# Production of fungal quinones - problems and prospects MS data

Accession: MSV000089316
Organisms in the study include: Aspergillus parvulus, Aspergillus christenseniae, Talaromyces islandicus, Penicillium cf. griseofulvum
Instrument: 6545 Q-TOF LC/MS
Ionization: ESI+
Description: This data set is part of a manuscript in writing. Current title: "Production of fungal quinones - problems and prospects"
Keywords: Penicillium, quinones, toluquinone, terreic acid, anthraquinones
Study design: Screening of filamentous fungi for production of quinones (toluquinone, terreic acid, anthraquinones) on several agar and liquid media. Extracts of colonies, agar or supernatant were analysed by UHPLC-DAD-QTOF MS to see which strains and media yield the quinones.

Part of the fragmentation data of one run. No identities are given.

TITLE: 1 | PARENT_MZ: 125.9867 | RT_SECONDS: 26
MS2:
51.9390 [20]
55.9336 [7]
84.9590 [100]
84.9870 [2]
85.0125 [2]
END

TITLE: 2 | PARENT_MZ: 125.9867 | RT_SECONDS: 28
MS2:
69.9420 [11]
84.9365 [11]
84.9587 [100]
85.0794 [2]
END

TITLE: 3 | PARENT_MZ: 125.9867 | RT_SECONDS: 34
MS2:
40.9692 [4]
76.0304 [14]
81.9959 [17]
84.9376 [4]
84.9589 [100]
97.9593 [1]
END

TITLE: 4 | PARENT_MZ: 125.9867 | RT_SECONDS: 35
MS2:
40.9688 [30]
47.9586 [100]
47.9970 [6]
END

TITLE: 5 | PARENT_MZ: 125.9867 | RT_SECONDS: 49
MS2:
40.9694 [100]
55.9337 [12]
END

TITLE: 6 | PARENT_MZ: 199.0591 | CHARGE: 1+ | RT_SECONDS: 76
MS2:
54.2462 [19]
56.4926 [100]
56.5348 [5]
69.0320 [90]
120.9528 [80]
180.9220 [74]
END

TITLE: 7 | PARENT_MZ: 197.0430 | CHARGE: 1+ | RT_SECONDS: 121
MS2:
69.0170 [71]
69.9361 [17]
83.0115 [100]
84.9582 [62]
END

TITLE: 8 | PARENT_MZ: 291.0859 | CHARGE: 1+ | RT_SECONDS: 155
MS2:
84.0789 [12]
87.0999 [10]
120.0802 [6]
121.0783 [3]
134.9515 [10]
137.0657 [6]
143.0494 [8]
151.0378 [4]
159.0442 [5]
161.0571 [12]
169.0463 [100]
170.0500 [5]
184.9853 [5]
208.9544 [5]
211.0063 [5]
215.0352 [11]
218.0814 [8]
244.1076 [4]
END

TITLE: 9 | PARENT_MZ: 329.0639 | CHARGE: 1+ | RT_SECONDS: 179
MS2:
70.9802 [10]
86.0321 [100]
88.0244 [27]
95.0867 [22]
100.0394 [65]
110.0577 [99]
134.9990 [6]
170.0610 [23]
192.9610 [50]
195.0282 [89]
237.1397 [77]
END

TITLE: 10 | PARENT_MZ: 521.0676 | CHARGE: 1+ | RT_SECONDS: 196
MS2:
121.0137 [3]
179.0471 [2]
208.1329 [3]
229.0470 [5]
231.0770 [4]
270.0755 [4]
273.0468 [3]
291.0560 [11]
313.0777 [4]
338.0947 [4]
397.1045 [2]
406.0828 [2]
427.1140 [3]
428.1169 [7]
455.1064 [12]
456.7899 [2]
502.2144 [2]
521.0654 [100]
END

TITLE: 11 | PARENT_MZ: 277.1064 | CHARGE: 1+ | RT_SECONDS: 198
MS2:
86.0063 [9]
111.0014 [12]
120.0800 [18]
132.0439 [8]
151.9223 [33]
153.0479 [30]
159.0976 [64]
195.9123 [15]
198.9329 [9]
205.1062 [28]
231.0643 [40]
233.0807 [35]
244.0335 [47]
258.8968 [9]
259.0116 [17]
259.0900 [12]
259.8411 [14]
277.1051 [100]
END

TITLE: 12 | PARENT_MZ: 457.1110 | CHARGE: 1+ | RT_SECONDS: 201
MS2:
149.0206 [21]
159.0890 [22]
195.0619 [57]
226.1214 [13]
257.0462 [7]
264.1084 [18]
285.0307 [5]
287.0182 [12]
298.0000 [9]
313.0650 [14]
329.0648 [17]
331.0784 [63]
372.0240 [10]
383.1070 [55]
409.2827 [7]
439.1019 [34]
454.8041 [9]
457.1074 [100]
END

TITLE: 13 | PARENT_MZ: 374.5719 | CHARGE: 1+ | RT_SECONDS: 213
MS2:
86.0957 [1]
129.1018 [1]
132.1033 [1]
160.1315 [1]
215.0999 [3]
236.8841 [2]
237.0657 [100]
238.0681 [10]
244.0710 [2]
256.0384 [11]
275.0140 [5]
276.0182 [1]
312.9079 [3]
330.1813 [1]
333.0587 [1]
357.1988 [1]
END

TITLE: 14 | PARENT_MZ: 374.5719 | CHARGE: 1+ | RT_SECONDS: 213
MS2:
127.0858 [2]
128.0484 [3]
138.0101 [10]
154.0639 [3]
164.0620 [4]
169.0765 [3]
173.0708 [4]
181.0741 [13]
191.0620 [5]
192.0613 [3]
195.0579 [3]
237.0657 [82]
238.0698 [6]
256.0371 [5]
274.0059 [4]
275.0127 [100]
276.0174 [24]
277.0184 [6]
END

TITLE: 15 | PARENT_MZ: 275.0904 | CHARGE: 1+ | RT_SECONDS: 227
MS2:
81.0699 [40]
91.0525 [55]
147.0632 [17]
178.0862 [63]
198.9294 [100]
216.9395 [16]
245.7641 [11]
256.9910 [25]
257.0464 [14]
275.0894 [38]
END

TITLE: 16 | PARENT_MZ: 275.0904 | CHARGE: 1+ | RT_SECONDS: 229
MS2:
74.0231 [71]
74.0345 [22]
133.1060 [29]
162.0149 [55]
163.0985 [53]
173.0621 [76]
198.9309 [40]
260.0529 [8]
275.0894 [100]
END

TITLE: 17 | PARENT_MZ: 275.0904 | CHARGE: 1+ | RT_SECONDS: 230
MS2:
54.9353 [20]
105.0690 [66]
110.0144 [13]
128.0610 [53]
145.0626 [31]
165.0245 [11]
181.1243 [10]
198.9325 [100]
238.0192 [36]
251.0479 [60]
END

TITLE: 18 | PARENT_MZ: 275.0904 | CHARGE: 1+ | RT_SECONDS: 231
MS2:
70.0633 [61]
91.0530 [60]
120.0800 [7]
153.9268 [23]
172.0004 [24]
180.9182 [100]
180.9568 [7]
180.9810 [4]
END

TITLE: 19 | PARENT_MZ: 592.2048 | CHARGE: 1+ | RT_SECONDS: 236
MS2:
118.0640 [3]
163.0335 [7]
242.1009 [3]
251.0809 [4]
253.0958 [4]
257.0910 [3]
278.0932 [3]
279.0731 [4]
296.1048 [6]
297.0864 [100]
314.1133 [18]
324.1012 [5]
330.1258 [16]
409.2487 [3]
441.1548 [28]
459.1654 [40]
460.1649 [3]
574.1964 [3]
END

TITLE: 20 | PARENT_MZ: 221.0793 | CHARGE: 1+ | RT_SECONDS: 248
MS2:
111.8497 [15]
179.0309 [52]
179.0835 [2]
180.7773 [9]
185.0618 [8]
190.9530 [16]
191.0809 [9]
191.8988 [6]
221.0799 [100]
END

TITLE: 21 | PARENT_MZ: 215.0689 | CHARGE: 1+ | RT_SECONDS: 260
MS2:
95.0494 [11]
125.9561 [11]
127.0405 [6]
163.9977 [3]
182.9860 [6]
187.0086 [5]
196.9149 [5]
215.0695 [100]
END

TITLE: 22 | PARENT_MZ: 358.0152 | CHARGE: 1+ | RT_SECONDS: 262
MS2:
55.9330 [47]
86.0960 [100]
99.0016 [27]
133.9776 [17]
161.9748 [33]
166.0770 [73]
182.0736 [21]
184.0851 [15]
188.9609 [16]
195.0799 [31]
198.0100 [18]
206.9728 [18]
226.0093 [16]
237.9673 [12]
238.0092 [46]
239.0121 [16]
252.9909 [36]
259.0520 [22]
END

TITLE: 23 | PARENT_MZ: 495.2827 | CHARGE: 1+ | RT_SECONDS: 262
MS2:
95.0471 [11]
128.1066 [8]
166.1220 [13]
173.1295 [21]
183.1127 [10]
194.1172 [100]
201.1233 [95]
202.2513 [4]
203.1065 [4]
240.1297 [3]
284.1619 [4]
293.1870 [56]
302.1718 [88]
366.2379 [11]
394.2352 [93]
435.9078 [4]
459.2527 [6]
477.2678 [7]
END

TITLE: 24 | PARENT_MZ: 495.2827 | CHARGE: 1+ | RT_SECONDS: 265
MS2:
41.0384 [7]
166.1226 [10]
168.1376 [5]
173.1269 [31]
194.1174 [100]
194.2277 [7]
195.0220 [4]
201.1235 [65]
293.1862 [70]
302.1700 [63]
303.1716 [9]
313.0335 [9]
336.0933 [5]
366.2403 [5]
394.2341 [93]
412.8706 [6]
459.2629 [7]
463.1488 [7]
END

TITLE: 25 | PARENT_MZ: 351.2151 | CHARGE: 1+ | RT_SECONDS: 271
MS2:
43.9073 [12]
81.0330 [100]
134.0969 [41]
136.0735 [34]
138.9466 [27]
163.0408 [54]
182.0934 [21]
207.0678 [65]
234.1475 [18]
END

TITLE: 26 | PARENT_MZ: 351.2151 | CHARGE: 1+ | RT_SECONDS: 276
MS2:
84.0086 [39]
100.0192 [78]
100.0457 [5]
115.0368 [53]
121.0258 [100]
138.9632 [48]
139.0365 [25]
152.9854 [53]
153.0061 [10]
165.0197 [32]
208.9064 [33]
252.1056 [62]
291.9637 [36]
END

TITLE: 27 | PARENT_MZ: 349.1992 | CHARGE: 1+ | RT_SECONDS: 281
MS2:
44.0197 [61]
54.9634 [17]
55.0172 [100]
55.0428 [3]
141.0728 [11]
164.9759 [56]
168.0076 [50]
221.0260 [64]
END

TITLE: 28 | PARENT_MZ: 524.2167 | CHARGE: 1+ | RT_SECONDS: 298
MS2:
81.0320 [8]
131.0478 [9]
164.0578 [7]
188.0688 [5]
212.0655 [5]
212.0853 [11]
229.0941 [35]
230.0777 [42]
275.1121 [6]
281.1512 [12]
317.1260 [58]
331.1397 [19]
376.1628 [100]
377.1492 [74]
377.3162 [5]
378.1503 [5]
465.1794 [12]
524.2128 [24]
END

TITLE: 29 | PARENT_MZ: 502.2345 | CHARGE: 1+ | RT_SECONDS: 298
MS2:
105.0688 [9]
106.0658 [4]
131.0492 [5]
149.0613 [12]
189.1034 [16]
253.0004 [4]
254.0740 [4]
273.0481 [4]
278.1175 [10]
313.1526 [35]
337.1545 [47]
338.1621 [5]
353.0612 [7]
411.1167 [5]
416.0731 [4]
438.0980 [4]
484.2231 [3]
502.2326 [100]
END

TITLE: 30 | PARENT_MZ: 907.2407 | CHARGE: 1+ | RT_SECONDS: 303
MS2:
381.2603 [1]
427.1724 [11]
503.0542 [90]
504.0556 [5]
907.2365 [100]
END

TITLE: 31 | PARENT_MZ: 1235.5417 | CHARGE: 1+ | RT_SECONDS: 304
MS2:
427.1723 [15]
809.9607 [1]
825.8541 [1]
831.3560 [100]
831.6826 [3]
831.8422 [1]
832.0034 [1]
832.3596 [14]
832.4618 [1]
834.0682 [1]
834.3178 [2]
853.7158 [2]
1235.5382 [17]
END

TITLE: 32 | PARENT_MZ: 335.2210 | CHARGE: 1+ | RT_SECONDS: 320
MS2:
67.0529 [16]
69.0687 [100]
73.0095 [25]
84.0433 [29]
126.0802 [35]
133.0651 [19]
145.0249 [32]
151.0541 [9]
185.1367 [7]
200.0703 [10]
201.0511 [12]
201.0735 [23]
251.7731 [24]
258.8963 [36]
297.1773 [36]
END

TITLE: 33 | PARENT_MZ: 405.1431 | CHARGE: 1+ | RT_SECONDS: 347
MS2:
71.0489 [5]
84.0790 [3]
143.0719 [5]
153.0535 [9]
156.0817 [13]
169.0488 [6]
184.0760 [100]
184.1841 [2]
184.2353 [2]
189.0940 [4]
198.0910 [8]
199.0206 [2]
203.0546 [20]
206.0538 [4]
207.0721 [1]
226.1263 [2]
252.0344 [4]
297.7983 [5]
END

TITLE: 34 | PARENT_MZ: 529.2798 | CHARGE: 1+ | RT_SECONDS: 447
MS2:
44.0495 [32]
70.0722 [61]
99.0432 [15]
99.9310 [2]
226.1210 [15]
252.1826 [20]
275.1235 [24]
309.0992 [18]
437.1873 [28]
529.2772 [100]
END

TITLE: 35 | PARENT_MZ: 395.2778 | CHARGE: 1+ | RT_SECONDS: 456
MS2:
157.0991 [19]
175.1103 [100]
198.1275 [52]
198.1587 [4]
281.0193 [3]
340.8368 [7]
END

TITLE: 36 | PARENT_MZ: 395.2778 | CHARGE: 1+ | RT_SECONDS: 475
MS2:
57.0707 [100]
57.1288 [5]
300.8708 [16]
331.8051 [16]
END

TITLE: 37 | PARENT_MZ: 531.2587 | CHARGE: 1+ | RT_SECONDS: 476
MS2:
91.8625 [19]
136.9296 [11]
201.0394 [22]
285.0874 [57]
320.0320 [35]
328.2011 [24]
391.0698 [91]
391.1796 [3]
461.1299 [13]
503.2609 [70]
531.2557 [100]
END

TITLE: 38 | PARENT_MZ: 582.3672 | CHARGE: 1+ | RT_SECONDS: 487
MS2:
133.0834 [5]
161.1054 [18]
200.1289 [8]
224.1678 [5]
258.2073 [7]
314.2799 [7]
328.1390 [8]
368.2478 [8]
390.2407 [5]
423.3625 [5]
428.3360 [7]
439.3303 [6]
512.5274 [10]
519.3601 [6]
520.3595 [6]
564.3449 [8]
578.8616 [6]
582.3641 [100]
END

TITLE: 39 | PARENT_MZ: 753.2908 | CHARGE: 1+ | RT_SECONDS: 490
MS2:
387.1308 [28]
388.1369 [13]
388.1863 [1]
389.1466 [13]
473.1607 [1]
515.2479 [2]
748.8730 [3]
749.3503 [1]
749.3997 [1]
750.0980 [1]
753.2903 [100]
END

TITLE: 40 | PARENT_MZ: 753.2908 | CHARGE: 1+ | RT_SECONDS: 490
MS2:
136.9820 [2]
205.0727 [2]
387.1321 [100]
387.3535 [1]
387.8819 [1]
388.1398 [54]
388.8626 [2]
388.8967 [2]
389.1481 [14]
389.6611 [2]
389.7824 [1]
395.7215 [2]
479.2335 [1]
600.2516 [4]
712.4926 [4]
721.1627 [3]
731.3425 [1]
753.2889 [29]
END

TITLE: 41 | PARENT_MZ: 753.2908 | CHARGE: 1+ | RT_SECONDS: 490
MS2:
145.0627 [8]
149.0187 [6]
190.0464 [7]
201.0785 [3]
204.0638 [18]
205.0716 [6]
206.0569 [3]
374.1207 [5]
387.1301 [51]
388.1038 [3]
388.1403 [100]
388.9649 [2]
389.1444 [9]
429.7633 [7]
546.1929 [7]
564.1211 [4]
635.0862 [2]
753.2867 [4]
END

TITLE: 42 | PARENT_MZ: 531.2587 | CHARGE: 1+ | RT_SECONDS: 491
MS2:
130.0658 [5]
186.8558 [16]
270.1086 [15]
286.1524 [13]
300.9488 [5]
333.1225 [28]
361.1192 [12]
435.2518 [9]
503.2551 [79]
531.2560 [100]
END

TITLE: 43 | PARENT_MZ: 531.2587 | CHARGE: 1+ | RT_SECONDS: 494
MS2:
100.0882 [38]
136.9336 [33]
256.1498 [19]
531.2568 [100]
END

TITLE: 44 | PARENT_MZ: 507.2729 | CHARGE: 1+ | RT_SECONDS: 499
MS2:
86.0962 [15]
125.0225 [38]
186.2249 [4]
193.1984 [7]
199.0742 [24]
210.0648 [8]
219.1502 [22]
223.1015 [22]
223.1366 [1]
233.1564 [36]
254.0962 [21]
254.1379 [1]
267.1534 [11]
286.0589 [5]
507.2720 [100]
END

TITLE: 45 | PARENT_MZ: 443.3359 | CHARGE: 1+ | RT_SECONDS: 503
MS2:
85.1002 [39]
155.0566 [4]
166.8748 [17]
184.0742 [98]
192.8862 [31]
194.0736 [18]
200.1737 [38]
213.8988 [15]
263.0991 [8]
279.8074 [26]
281.0927 [35]
324.8039 [23]
443.3356 [100]
END

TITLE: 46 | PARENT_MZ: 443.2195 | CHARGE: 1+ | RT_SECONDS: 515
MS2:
70.0650 [8]
98.0590 [25]
125.0232 [18]
136.0754 [9]
140.0699 [33]
143.0717 [5]
149.0775 [4]
157.0871 [4]
164.0704 [10]
182.0804 [54]
184.0758 [100]
184.1131 [7]
185.0807 [4]
196.1119 [6]
198.1262 [6]
210.0925 [5]
226.1220 [11]
337.1538 [5]
END

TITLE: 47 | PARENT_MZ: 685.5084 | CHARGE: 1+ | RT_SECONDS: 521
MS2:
81.0676 [1]
109.1022 [1]
239.2364 [2]
297.1862 [1]
317.2124 [1]
353.2661 [16]
354.2696 [23]
354.7708 [1]
355.2730 [21]
373.2402 [5]
551.5052 [1]
685.5065 [100]
END

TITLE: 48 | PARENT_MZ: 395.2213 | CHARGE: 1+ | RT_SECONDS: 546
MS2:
115.9632 [12]
127.0056 [9]
155.0338 [5]
158.9952 [31]
167.0368 [10]
170.9929 [7]
173.0105 [56]
181.0503 [10]
185.0104 [38]
187.0263 [22]
199.0257 [11]
239.0601 [6]
255.0888 [4]
257.1020 [5]
265.1440 [16]
312.0571 [12]
313.1674 [100]
314.2775 [4]
END

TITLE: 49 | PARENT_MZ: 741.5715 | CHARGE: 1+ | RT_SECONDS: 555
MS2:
109.1015 [1]
111.1155 [1]
135.0106 [1]
345.2414 [2]
381.2964 [27]
382.3008 [41]
382.9968 [1]
383.3033 [23]
401.2723 [4]
457.2911 [1]
741.5675 [100]
END

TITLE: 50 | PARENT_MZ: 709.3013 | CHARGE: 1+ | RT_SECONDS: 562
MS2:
168.0823 [11]
182.0793 [10]
210.1272 [14]
305.0912 [21]
317.0908 [9]
329.1287 [9]
370.1288 [11]
371.1384 [38]
470.1651 [14]
494.1638 [16]
512.1769 [100]
528.2220 [17]
546.2715 [8]
568.2565 [13]
641.2345 [10]
667.2964 [10]
691.2889 [9]
709.2960 [82]
END

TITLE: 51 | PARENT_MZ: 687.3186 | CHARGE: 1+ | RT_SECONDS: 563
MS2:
98.0589 [30]
154.0490 [12]
182.0814 [100]
183.1049 [9]
184.0746 [8]
196.1111 [40]
198.1274 [67]
248.0667 [9]
288.2019 [11]
328.0998 [13]
349.1572 [29]
360.1681 [10]
361.1527 [10]
366.1812 [13]
386.1141 [9]
472.1870 [36]
492.2269 [12]
502.1997 [23]
END

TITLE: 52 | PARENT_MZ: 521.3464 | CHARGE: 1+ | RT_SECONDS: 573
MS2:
163.0372 [100]
224.9168 [9]
226.2555 [6]
240.9550 [16]
308.6917 [8]
379.2583 [3]
381.2953 [54]
413.4328 [9]
490.0058 [4]
END

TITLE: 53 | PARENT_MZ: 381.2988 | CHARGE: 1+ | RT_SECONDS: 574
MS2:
57.0714 [9]
136.0652 [31]
163.1478 [4]
221.0809 [22]
252.1005 [18]
381.2950 [100]
END

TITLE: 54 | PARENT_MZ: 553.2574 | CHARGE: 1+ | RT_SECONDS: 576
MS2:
57.0713 [8]
88.0760 [7]
162.1340 [5]
183.0779 [7]
195.0500 [7]
285.1071 [9]
405.1692 [10]
405.2798 [1]
419.1846 [19]
420.2279 [4]
427.2997 [2]
538.3452 [5]
538.4098 [1]
553.2563 [100]
END

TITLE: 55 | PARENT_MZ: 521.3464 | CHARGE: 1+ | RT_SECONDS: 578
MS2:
57.0336 [35]
57.0689 [84]
214.1840 [5]
381.3004 [100]
END

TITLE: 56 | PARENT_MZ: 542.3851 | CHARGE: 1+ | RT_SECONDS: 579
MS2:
60.0440 [39]
102.0904 [100]
134.0451 [2]
283.1666 [1]
283.2649 [2]
285.1879 [1]
315.2324 [3]
349.2848 [2]
409.3081 [4]
539.3707 [1]
542.3849 [8]
END

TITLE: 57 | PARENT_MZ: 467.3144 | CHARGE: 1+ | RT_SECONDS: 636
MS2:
69.0695 [12]
123.0407 [12]
130.1573 [32]
160.0801 [3]
186.2205 [100]
186.8195 [1]
186.9045 [2]
367.1619 [8]
381.4424 [3]
END

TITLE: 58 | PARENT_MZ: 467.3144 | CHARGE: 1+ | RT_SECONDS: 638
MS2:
150.0622 [3]
155.0349 [4]
186.2208 [100]
388.1476 [2]
467.3135 [23]
END

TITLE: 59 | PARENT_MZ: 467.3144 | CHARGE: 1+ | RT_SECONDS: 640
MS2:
130.1562 [11]
163.1470 [18]
185.1415 [3]
186.2214 [100]
END

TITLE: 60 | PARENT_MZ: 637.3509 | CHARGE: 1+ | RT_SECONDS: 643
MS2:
186.2246 [6]
489.2590 [17]
552.2537 [9]
637.3499 [100]
END

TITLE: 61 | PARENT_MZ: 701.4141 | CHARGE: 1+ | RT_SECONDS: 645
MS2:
44.0477 [22]
101.0688 [5]
182.0839 [4]
190.0475 [21]
204.0639 [30]
205.0722 [17]
207.0668 [9]
239.2358 [2]
371.1316 [10]
387.1332 [5]
388.1401 [100]
388.1815 [3]
389.7899 [6]
562.7375 [2]
623.2703 [6]
701.4112 [54]
END

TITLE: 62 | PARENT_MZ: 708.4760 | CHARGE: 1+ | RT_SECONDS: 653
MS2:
60.0440 [47]
101.0700 [22]
102.0902 [100]
708.4723 [14]
END

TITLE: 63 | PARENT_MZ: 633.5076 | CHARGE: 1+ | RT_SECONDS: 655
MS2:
69.0691 [17]
79.0963 [6]
336.2637 [14]
377.2671 [3]
633.5038 [100]
END

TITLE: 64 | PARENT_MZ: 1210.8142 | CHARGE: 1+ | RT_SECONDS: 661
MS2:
219.1735 [13]
221.1158 [1]
709.3504 [6]
803.4722 [7]
803.7330 [3]
804.4713 [3]
857.4055 [4]
908.6572 [2]
913.4751 [7]
951.5207 [2]
969.5330 [9]
970.5270 [3]
970.6562 [1]
1025.5950 [5]
1026.6108 [1]
1081.6600 [10]
1203.1719 [2]
1210.8101 [100]
END

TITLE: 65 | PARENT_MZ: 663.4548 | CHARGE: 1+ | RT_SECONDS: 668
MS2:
57.0690 [7]
327.0772 [4]
383.1398 [17]
439.2030 [50]
495.2659 [100]
496.2686 [3]
551.3289 [10]
END

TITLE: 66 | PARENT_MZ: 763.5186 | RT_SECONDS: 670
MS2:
59.0599 [5]
60.0439 [13]
101.0701 [100]
102.0905 [15]
END

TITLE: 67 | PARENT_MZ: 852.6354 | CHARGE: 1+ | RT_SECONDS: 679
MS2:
59.0597 [3]
60.0439 [88]
101.0699 [42]
102.0904 [100]
END

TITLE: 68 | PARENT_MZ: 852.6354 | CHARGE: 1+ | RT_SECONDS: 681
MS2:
60.0438 [100]
60.0863 [1]
101.0701 [43]
102.0907 [94]
END

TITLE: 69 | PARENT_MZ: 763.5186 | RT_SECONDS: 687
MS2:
59.0599 [22]
60.0438 [29]
101.0700 [100]
102.0752 [3]
END

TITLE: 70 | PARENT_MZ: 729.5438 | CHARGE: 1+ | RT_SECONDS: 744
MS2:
46.0253 [7]
71.0849 [18]
132.0515 [13]
133.0626 [29]
233.1540 [5]
289.1765 [5]
319.2225 [26]
319.3518 [14]
319.7451 [3]
357.2033 [20]
427.2792 [49]
428.2883 [100]
429.1440 [6]
429.2944 [9]
433.3063 [80]
449.2951 [31]
489.1640 [8]
729.5427 [85]
END

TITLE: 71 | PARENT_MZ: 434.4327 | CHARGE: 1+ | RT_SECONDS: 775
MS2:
57.0694 [11]
74.0948 [2]
130.1577 [18]
186.2215 [100]
END

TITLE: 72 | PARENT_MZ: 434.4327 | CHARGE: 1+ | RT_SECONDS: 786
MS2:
57.0688 [16]
74.0968 [2]
130.1583 [12]
186.2217 [100]
END
